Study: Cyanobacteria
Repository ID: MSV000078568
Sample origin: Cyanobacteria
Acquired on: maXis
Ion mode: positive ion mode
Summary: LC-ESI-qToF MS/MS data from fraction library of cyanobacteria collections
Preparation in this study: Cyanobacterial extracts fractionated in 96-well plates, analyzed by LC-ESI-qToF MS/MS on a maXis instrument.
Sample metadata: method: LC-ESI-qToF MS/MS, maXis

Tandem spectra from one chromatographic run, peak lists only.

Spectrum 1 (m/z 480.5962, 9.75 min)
226.9913=100, 242.2862=68, 254.2806=80, 290.3250=59, 297.0731=64, 371.1636=59, 393.2717=61, 416.2954=61, 478.5332=63

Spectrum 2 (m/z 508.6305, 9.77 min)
128.0569=94, 221.1361=98, 288.9199=96, 315.2339=94, 371.1638=96, 374.2175=91, 413.2686=94, 439.1859=100, 472.1955=94, 476.2859=94

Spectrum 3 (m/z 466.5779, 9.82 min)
184.9848=85, 185.8925=77, 187.0418=83, 243.9524=85, 260.9134=100, 270.3171=88, 332.8180=81, 345.3776=100, 397.2277=92, 458.7766=77

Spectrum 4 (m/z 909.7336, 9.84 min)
158.9654=56, 177.1058=31, 226.9477=100, 238.8726=29, 294.9433=40, 430.9147=38, 588.7766=39, 702.8878=48, 770.8405=31, 838.8522=42

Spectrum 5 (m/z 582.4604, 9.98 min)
117.0909=62, 158.9633=70, 226.9576=75, 242.9238=100, 243.1719=70, 243.9402=95, 310.9058=64, 580.4276=66, 580.6371=72, 580.9294=74

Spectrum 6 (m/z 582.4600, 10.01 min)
311.9375=73, 362.9211=90, 480.5585=82, 512.7985=77, 534.4789=82, 537.5914=77, 571.8073=73, 579.5075=81, 580.4238=100, 580.9432=82

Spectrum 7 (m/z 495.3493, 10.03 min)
77.9851=11, 158.9640=16, 226.9504=100, 270.3175=14, 362.9245=17, 362.9843=11, 409.2629=10, 490.7375=10, 492.5476=14, 493.5569=10

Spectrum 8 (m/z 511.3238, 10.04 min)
88.8860=10, 184.8834=9, 226.9554=7, 243.9351=7, 413.2778=10, 453.8218=9, 466.8805=7, 486.8224=8, 508.5757=100, 509.5809=54

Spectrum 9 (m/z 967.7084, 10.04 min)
226.9485=12, 317.9683=9, 481.2194=9, 494.5650=100, 495.2970=49, 495.5689=62, 496.3053=19, 496.5703=9, 534.8375=9, 967.6964=16

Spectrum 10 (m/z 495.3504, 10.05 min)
158.9679=14, 209.8437=11, 226.9513=100, 242.2797=26, 270.3183=18, 413.2696=11, 439.1743=11, 463.2503=10, 471.1290=11, 492.5488=20

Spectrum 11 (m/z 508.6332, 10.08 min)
171.0648=75, 226.9452=100, 290.3235=58, 346.7932=84, 371.1637=75, 444.8809=61, 445.1747=73, 449.4544=62, 463.1826=59, 506.3293=59

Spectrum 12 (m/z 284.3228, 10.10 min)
97.1004=56, 127.1506=100, 139.8958=56, 147.9996=57, 172.1781=62, 200.1970=51, 214.9275=53, 230.0526=53, 265.1786=56, 282.2809=49

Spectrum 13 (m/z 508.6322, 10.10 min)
256.2973=63, 270.1428=69, 284.2940=100, 291.1655=66, 302.1866=63, 375.1289=70, 393.2074=61, 437.2267=61, 475.8153=63, 506.5203=86

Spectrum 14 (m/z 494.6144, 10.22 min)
90.9786=14, 158.9651=17, 226.9494=100, 268.9432=15, 288.9232=14, 322.9230=21, 362.9265=28, 425.1861=14, 427.2112=16, 492.5433=27

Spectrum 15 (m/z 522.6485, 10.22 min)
167.0162=42, 184.8858=58, 228.2328=50, 270.3192=100, 276.3086=42, 388.8590=92, 454.8571=53, 455.1245=46, 474.3353=58, 520.5816=97

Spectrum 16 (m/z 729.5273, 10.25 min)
285.9466=33, 321.8659=34, 599.4006=33, 637.4059=73, 638.4042=84, 639.4185=34, 652.4312=34, 669.4353=99, 670.4331=100, 685.4396=45

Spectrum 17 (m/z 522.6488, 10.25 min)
175.0960=57, 213.1196=49, 226.9484=48, 292.2424=50, 320.8672=98, 439.1462=56, 451.3762=62, 458.3227=55, 503.2738=51, 520.5829=100

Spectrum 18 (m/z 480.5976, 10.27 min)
170.0257=100, 226.9456=68, 228.2644=64, 228.9613=64, 270.3226=78, 325.1838=76, 414.2789=68, 441.3008=88, 466.8218=80, 477.6572=75

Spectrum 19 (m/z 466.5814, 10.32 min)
158.9613=94, 184.8865=91, 194.0878=72, 242.2811=85, 254.0595=94, 294.9378=100, 400.8050=77, 451.3573=98, 463.2537=74, 464.5205=77

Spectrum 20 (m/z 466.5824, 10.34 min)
128.9559=67, 158.9646=76, 168.8881=68, 242.2827=83, 274.1661=74, 352.8027=100, 399.3732=64, 441.2893=63, 454.9543=59, 463.7742=64

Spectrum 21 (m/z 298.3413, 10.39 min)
82.9246=61, 184.8906=100, 280.2313=51

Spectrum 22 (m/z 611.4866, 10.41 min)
115.1133=48, 158.9678=55, 200.9547=64, 226.9547=100, 269.8901=47, 272.1995=49, 291.2155=45, 316.0695=47, 576.3856=53, 609.1209=67

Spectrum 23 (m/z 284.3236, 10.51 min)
112.0389=70, 112.8703=49, 157.1427=49, 189.8697=54, 211.2404=64, 223.0018=54, 226.8752=54, 243.8816=51, 263.8824=60, 265.2514=100

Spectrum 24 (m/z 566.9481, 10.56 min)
123.1169=14, 149.1314=11, 158.9622=70, 188.1055=13, 226.9492=100, 332.2126=12, 362.9271=68, 430.9131=49, 498.9023=18, 525.3000=12

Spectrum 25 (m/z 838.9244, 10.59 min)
158.9629=32, 159.9741=12, 226.9523=100, 294.9298=15, 295.9402=12, 362.9280=22, 430.9066=29, 566.8860=31, 634.8799=16, 702.8619=21

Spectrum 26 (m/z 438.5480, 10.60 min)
107.9722=38, 190.2435=47, 214.8804=47, 227.8783=40, 258.9871=42, 300.9697=39, 347.2083=45, 371.1624=100, 403.6555=40, 433.3608=42

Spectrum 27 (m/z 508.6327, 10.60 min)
163.1153=51, 226.9571=100, 240.9087=50, 254.2919=44, 256.3011=68, 263.1277=44, 371.1575=78, 374.8891=50, 439.1497=53, 469.3601=61

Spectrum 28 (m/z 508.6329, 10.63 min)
152.1180=42, 226.9536=100, 256.2638=59, 284.2982=38, 306.8957=84, 371.1656=46, 437.2329=39, 470.3686=60, 487.8102=55, 506.5616=49

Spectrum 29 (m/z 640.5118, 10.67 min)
158.9637=50, 159.9636=50, 226.9506=76, 230.0056=48, 283.2579=59, 362.9315=69, 413.2685=83, 609.7950=49, 637.4268=49, 638.9756=100

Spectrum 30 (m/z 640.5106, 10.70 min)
196.9645=49, 214.1598=80, 233.1124=47, 309.7405=55, 331.2377=48, 358.2793=48, 413.2620=100, 439.7573=56, 575.4320=47, 637.4606=74

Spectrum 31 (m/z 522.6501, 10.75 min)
184.8882=94, 216.9202=46, 226.9494=72, 252.8804=39, 273.9195=39, 320.8677=100, 331.8840=52, 388.8498=60, 404.9039=39, 520.5770=85

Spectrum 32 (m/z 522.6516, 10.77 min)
184.8908=78, 268.3065=51, 270.3121=56, 320.8641=87, 382.2206=41, 388.8506=100, 486.2912=33, 490.3098=30, 520.0686=30, 520.5787=48

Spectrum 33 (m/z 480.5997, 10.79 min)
181.1579=70, 226.9488=96, 243.1401=59, 416.2883=60, 441.3049=100, 442.2944=79, 445.2829=62, 445.8079=65, 460.0396=73, 477.3292=68

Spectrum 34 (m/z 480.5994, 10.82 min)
148.9980=60, 242.2845=59, 243.9598=54, 256.2574=60, 256.2962=54, 282.9123=60, 383.8092=59, 431.6552=50, 441.2938=100, 463.3615=56

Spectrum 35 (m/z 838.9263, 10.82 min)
158.9618=20, 226.9512=100, 362.9238=19, 430.9153=28, 498.8989=13, 566.8896=27, 634.8697=20, 702.8629=44, 704.8568=11, 835.5700=11

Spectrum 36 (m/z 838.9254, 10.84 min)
158.9636=36, 226.9528=100, 294.9383=23, 344.3838=10, 362.9265=19, 430.9102=32, 498.9108=12, 566.8860=52, 702.8616=39, 770.8439=19

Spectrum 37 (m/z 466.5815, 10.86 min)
210.1173=49, 226.9505=100, 239.2433=43, 271.3233=49, 325.0567=48, 362.9272=65, 421.0350=52, 463.7767=79, 464.5163=88, 464.8056=57

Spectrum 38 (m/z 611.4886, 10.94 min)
108.0794=61, 158.9613=55, 253.8851=61, 269.8731=66, 277.1882=66, 353.9089=60, 472.8925=100, 577.3715=61, 583.3680=55, 609.4503=59

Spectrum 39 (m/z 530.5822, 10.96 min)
146.9740=31, 158.9637=43, 226.9497=97, 284.8524=33, 294.9405=52, 436.3211=33, 486.3334=29, 527.3979=84, 528.4103=100, 528.5477=57

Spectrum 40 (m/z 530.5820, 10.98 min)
158.9625=41, 198.1610=32, 226.9520=74, 226.9888=25, 243.9744=25, 294.9311=28, 362.9248=36, 527.4036=70, 528.4110=100, 528.5566=33

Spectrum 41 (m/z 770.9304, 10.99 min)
158.9641=28, 226.9509=100, 294.9459=13, 362.9272=18, 363.9217=14, 417.0129=14, 430.9166=25, 498.9026=43, 566.8864=36, 634.8766=20

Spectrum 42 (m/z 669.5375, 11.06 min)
146.1193=18, 226.9544=100, 311.3011=25, 344.2440=22, 362.9236=39, 430.9148=22, 498.9267=18, 634.8737=23, 642.1497=17, 666.9899=36

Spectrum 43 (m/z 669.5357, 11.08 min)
158.9689=21, 179.1068=20, 226.9498=100, 227.9557=24, 311.2985=30, 362.9216=22, 363.9264=27, 430.9124=41, 634.8852=30, 667.4761=28

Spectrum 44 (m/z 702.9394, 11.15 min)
158.9637=61, 226.9496=97, 289.0926=14, 345.1591=15, 362.9261=34, 430.9126=100, 431.9114=19, 432.9114=15, 566.8807=15, 701.3874=21

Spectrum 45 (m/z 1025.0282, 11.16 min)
158.9610=11, 226.9509=32, 294.9338=11, 362.9324=13, 430.9098=11, 494.5655=100, 495.5708=47, 496.5714=13, 522.5897=10, 549.1251=10

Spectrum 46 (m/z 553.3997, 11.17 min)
226.9546=14, 270.2782=10, 441.2195=11, 497.2783=100, 498.2851=31, 508.5431=27, 509.5458=18, 550.6340=20, 551.6215=10, 551.8217=13

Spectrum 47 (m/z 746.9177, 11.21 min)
693.3461=4, 709.3806=100, 710.3848=30, 711.3807=15

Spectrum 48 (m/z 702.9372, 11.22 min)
158.9631=42, 226.9512=100, 227.9548=16, 345.1611=17, 362.9259=35, 430.9124=84, 498.8948=28, 566.8851=15, 699.4752=19, 701.3895=15

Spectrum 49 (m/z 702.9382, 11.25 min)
158.9649=28, 226.9506=100, 289.0939=12, 345.1585=16, 362.9297=32, 430.9117=36, 498.9006=35, 669.4504=11, 669.9709=17, 699.4841=12

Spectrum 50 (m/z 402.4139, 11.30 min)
105.0763=36, 150.0919=100, 151.0916=23, 197.9710=31, 200.9482=32, 246.2551=35, 265.9621=26, 317.1236=30, 326.8704=31, 400.2794=61

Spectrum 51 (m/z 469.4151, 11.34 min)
223.1029=49, 268.9660=51, 269.9709=50, 353.8038=46, 466.3210=54, 466.5317=85, 467.2834=51, 467.5332=100, 467.7891=48, 467.8211=45

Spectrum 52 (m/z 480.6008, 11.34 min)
104.1300=74, 243.9686=74, 254.2877=68, 256.2969=67, 282.3163=65, 421.2711=70, 436.9825=65, 441.2896=65, 450.2458=91, 478.5221=100

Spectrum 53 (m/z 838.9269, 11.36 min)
158.9864=10, 226.9512=100, 227.9519=14, 362.9258=33, 430.9132=26, 498.9015=29, 566.8878=43, 634.8749=30, 702.8588=52, 770.8514=14

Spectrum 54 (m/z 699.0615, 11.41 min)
157.1274=8, 158.9630=19, 226.9500=100, 362.9264=25, 430.9124=72, 498.9001=16, 566.8893=24, 634.8815=12, 696.5013=8, 696.6443=11

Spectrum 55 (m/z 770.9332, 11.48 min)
158.9651=37, 226.9518=100, 362.9264=41, 430.9155=47, 431.9248=10, 498.9012=36, 499.8892=11, 566.8928=46, 634.8740=29, 702.9376=9

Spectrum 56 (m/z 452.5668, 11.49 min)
178.9897=85, 180.9891=67, 188.9827=66, 226.9535=100, 242.2843=55, 252.8845=69, 256.2718=77, 368.3599=62, 385.1729=78, 413.2691=85

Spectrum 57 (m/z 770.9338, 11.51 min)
158.9642=24, 226.9518=100, 279.1918=9, 294.9448=11, 362.9265=23, 430.9126=24, 498.9041=29, 566.8889=30, 634.8654=17, 702.8626=15

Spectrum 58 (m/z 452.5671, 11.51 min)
129.9949=63, 158.9640=63, 187.0351=61, 226.9490=65, 315.1853=65, 386.1905=63, 411.0298=58, 413.2652=64, 450.5506=63, 450.7492=100

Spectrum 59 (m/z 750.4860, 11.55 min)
158.9655=7, 226.9488=25, 494.5569=10, 709.3781=100, 710.3851=40, 711.3824=32, 712.3829=22, 713.3811=7, 747.8539=11, 748.8457=5

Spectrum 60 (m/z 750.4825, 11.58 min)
158.9652=7, 226.9509=14, 494.5618=7, 495.5709=9, 709.3781=100, 710.3848=30, 711.3790=38, 712.3797=10, 713.3870=7, 746.8397=14

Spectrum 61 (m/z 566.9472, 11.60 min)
133.0984=10, 158.9622=56, 197.1321=16, 226.9510=98, 282.3143=13, 284.2890=17, 294.9421=23, 362.9258=100, 430.9166=59, 498.9049=18

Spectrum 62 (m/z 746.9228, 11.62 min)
158.9655=24, 226.9541=45, 362.9262=15, 430.9087=15, 494.5649=21, 498.9094=15, 709.3802=100, 710.3813=19, 711.3777=23, 744.8380=17

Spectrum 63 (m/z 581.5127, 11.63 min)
226.9551=100, 254.2840=72, 256.9508=34, 268.2966=36, 282.3227=44, 352.8509=34, 378.9056=42, 492.5556=57, 521.4333=46, 578.6264=51

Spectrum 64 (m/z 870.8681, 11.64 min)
158.9645=46, 226.9498=100, 362.9274=16, 430.9118=23, 498.8909=12, 533.2543=18, 566.8890=26, 592.2664=16, 593.2730=49, 594.2808=15

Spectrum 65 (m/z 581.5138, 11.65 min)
173.1265=46, 226.9505=100, 362.9221=41, 379.9044=51, 447.9044=45, 480.5113=73, 492.5430=64, 522.4394=47, 578.5857=56, 578.6334=42

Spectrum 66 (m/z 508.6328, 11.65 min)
138.1452=44, 256.2636=52, 268.2998=34, 270.3114=44, 350.7873=32, 354.3926=32, 371.1617=55, 439.1528=39, 506.5301=100, 506.5652=58

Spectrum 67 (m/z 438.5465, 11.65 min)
181.1954=25, 186.1842=28, 242.2877=30, 270.3118=22, 322.8654=22, 369.2698=25, 371.1609=100, 389.1683=21, 393.9875=29, 436.2840=24

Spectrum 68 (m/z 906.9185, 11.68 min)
158.9621=17, 226.9516=100, 294.9376=16, 362.9261=31, 430.9149=21, 498.8982=21, 634.8748=30, 702.8610=27, 770.8533=17, 838.8260=11

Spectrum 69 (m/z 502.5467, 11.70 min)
158.9626=58, 184.8897=40, 188.9833=41, 226.9481=100, 227.9535=42, 228.9580=50, 230.9644=37, 363.9295=60, 369.2209=43, 500.5166=84

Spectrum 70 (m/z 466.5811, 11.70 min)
226.9527=87, 240.2762=87, 243.2852=70, 296.3347=67, 307.0652=74, 352.8107=87, 393.3054=67, 464.3011=67, 464.4174=66, 464.5200=100

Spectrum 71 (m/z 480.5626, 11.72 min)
102.0907=20, 226.9499=21, 228.2319=84, 229.2358=39, 229.2651=23, 254.2825=30, 256.2646=100, 257.2650=27, 284.2946=40, 312.3304=25

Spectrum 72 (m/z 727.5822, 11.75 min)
226.9494=45, 288.2450=26, 352.9070=27, 430.9032=29, 641.4693=76, 642.4724=43, 685.4329=100, 686.4405=70, 725.1639=26, 726.0371=34

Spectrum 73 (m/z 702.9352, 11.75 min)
158.9622=24, 159.9641=13, 226.9504=100, 294.9399=11, 362.9247=39, 430.9140=78, 431.9149=14, 498.8984=19, 566.8840=14, 699.4845=14

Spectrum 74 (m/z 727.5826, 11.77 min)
187.1678=28, 226.9459=52, 249.1548=31, 549.2794=22, 641.4731=73, 642.4724=32, 685.4314=100, 686.4292=42, 687.4434=26, 698.4709=30

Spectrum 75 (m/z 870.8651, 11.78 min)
158.9622=33, 226.9500=100, 362.9243=31, 430.9100=29, 498.8992=18, 533.2552=15, 566.8802=24, 592.2637=15, 593.2693=26, 594.2780=24

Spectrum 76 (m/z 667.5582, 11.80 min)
158.9624=46, 226.9527=100, 294.9364=27, 362.9226=90, 411.2445=36, 411.2760=21, 430.9115=34, 462.9284=22, 532.5335=22, 566.8865=25

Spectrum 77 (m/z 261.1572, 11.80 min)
121.9628=80, 190.9763=100, 219.1296=94, 258.2823=87, 259.1176=80, 259.1560=89

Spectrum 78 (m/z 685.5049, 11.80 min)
158.9641=73, 226.9471=100, 226.9834=32, 275.1613=38, 282.3065=34, 295.1327=32, 430.9113=40, 504.3301=34, 641.5242=34, 682.3495=34

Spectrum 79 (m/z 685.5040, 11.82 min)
146.1198=34, 226.9493=100, 243.9542=33, 309.1468=33, 371.1656=32, 433.2949=32, 499.9136=32, 521.5773=32, 674.9451=34, 682.8257=32

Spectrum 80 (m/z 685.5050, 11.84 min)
151.1265=38, 158.9707=49, 179.1158=36, 226.9528=100, 254.1942=46, 269.1594=42, 288.8276=35, 362.9272=57, 682.5071=36, 683.5820=60

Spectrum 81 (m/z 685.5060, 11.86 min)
226.9523=100

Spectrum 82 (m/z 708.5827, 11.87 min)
226.9511=27, 439.1996=38, 440.2050=20, 495.2656=100, 496.2706=49, 551.3269=59, 552.3311=24, 607.3888=31, 663.4518=77, 664.4568=37

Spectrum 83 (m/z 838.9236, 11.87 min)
158.9646=11, 226.9512=100, 294.9418=11, 362.9243=33, 430.9140=48, 498.9075=12, 566.8866=56, 634.8755=24, 702.8664=34, 704.8809=13

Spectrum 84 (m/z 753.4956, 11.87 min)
226.9532=11, 362.9244=16, 685.4356=100, 686.4437=33, 687.4357=15, 696.3315=9, 709.3802=45, 710.3785=42, 711.3802=31, 750.5429=9

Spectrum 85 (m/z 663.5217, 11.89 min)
226.9512=56, 362.9268=55, 383.1418=35, 439.2038=86, 440.2087=28, 495.2644=100, 496.2683=64, 552.3317=35, 607.3961=43, 661.4525=32

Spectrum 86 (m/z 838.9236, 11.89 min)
158.9664=14, 173.0752=11, 226.9508=100, 362.9279=39, 430.9148=32, 498.9036=14, 566.8913=40, 634.8712=19, 702.8613=22, 703.8730=12

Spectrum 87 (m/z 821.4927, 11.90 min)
161.1048=10, 162.1271=10, 163.1270=16, 164.1414=11, 226.9499=24, 226.9875=10, 583.8278=12, 685.4359=100, 686.4395=47, 687.4332=20

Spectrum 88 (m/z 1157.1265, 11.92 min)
158.9623=12, 226.9525=22, 227.9571=8, 362.9307=11, 430.9209=8, 494.5676=100, 495.5745=36, 496.5738=10, 498.9004=22, 685.4390=8

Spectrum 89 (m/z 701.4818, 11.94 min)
158.9618=21, 226.9507=49, 362.9272=26, 430.9163=100, 498.9049=23, 566.8909=28, 692.8297=7, 698.4937=12, 698.9890=14, 699.4813=16

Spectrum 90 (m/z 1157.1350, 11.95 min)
226.9531=21, 362.9255=8, 430.9132=18, 494.5665=100, 495.4427=7, 495.5703=40, 496.5707=7, 497.5793=9, 498.9057=14, 685.4322=11

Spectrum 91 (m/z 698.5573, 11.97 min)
90.9729=8, 158.9643=11, 226.9529=100, 299.0121=8, 427.2193=8, 430.9133=50, 498.9008=19, 566.8890=31, 567.8895=8, 634.8736=17

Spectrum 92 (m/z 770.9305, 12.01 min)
108.0802=22, 158.9639=25, 226.9522=100, 362.9274=42, 430.9129=57, 431.9154=15, 498.8987=85, 566.8915=46, 634.8708=36, 702.8698=18

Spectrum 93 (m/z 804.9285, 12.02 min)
146.1172=100, 147.1224=13, 158.9643=9, 226.9508=34, 362.9237=10, 430.9105=11, 447.1667=5, 498.8973=8, 667.8403=5, 702.8831=5

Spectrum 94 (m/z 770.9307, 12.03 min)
158.9622=31, 226.9507=100, 362.9242=51, 363.9290=17, 430.9113=55, 498.8968=65, 566.8888=30, 634.8790=16, 635.8712=12, 768.5294=12

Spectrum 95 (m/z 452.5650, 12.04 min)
226.9532=55, 228.2650=100, 246.9581=59, 273.0923=47, 318.9794=57, 381.2867=51, 385.1929=48, 403.1824=46, 450.2546=80, 450.3220=53

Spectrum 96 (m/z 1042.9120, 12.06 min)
226.9500=100, 270.9717=11, 362.9248=34, 430.9103=30, 498.9063=13, 566.8854=13, 634.8696=11, 770.8479=23, 838.8369=17, 906.8221=27

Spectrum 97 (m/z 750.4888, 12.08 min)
158.9636=27, 226.9527=33, 271.1031=12, 685.4412=18, 686.4236=24, 702.8666=14, 709.3787=100, 710.3851=75, 711.3793=64, 712.3874=20

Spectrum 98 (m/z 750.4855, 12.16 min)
146.1154=15, 226.9527=33, 430.9210=17, 709.3831=100, 710.3857=84, 711.3799=58, 712.3822=30, 746.8597=16, 747.8438=21, 748.8674=16

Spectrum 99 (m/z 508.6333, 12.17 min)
95.0837=55, 158.9622=100, 226.9516=87, 285.3181=58, 439.1543=95, 453.7894=57, 464.5101=57, 505.5464=58, 506.5320=63, 506.8069=57

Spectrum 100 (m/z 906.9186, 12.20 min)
158.9623=20, 226.9509=100, 294.9336=20, 362.9255=41, 430.9126=24, 498.9016=27, 566.8863=23, 634.8792=45, 702.8694=33, 770.8524=33
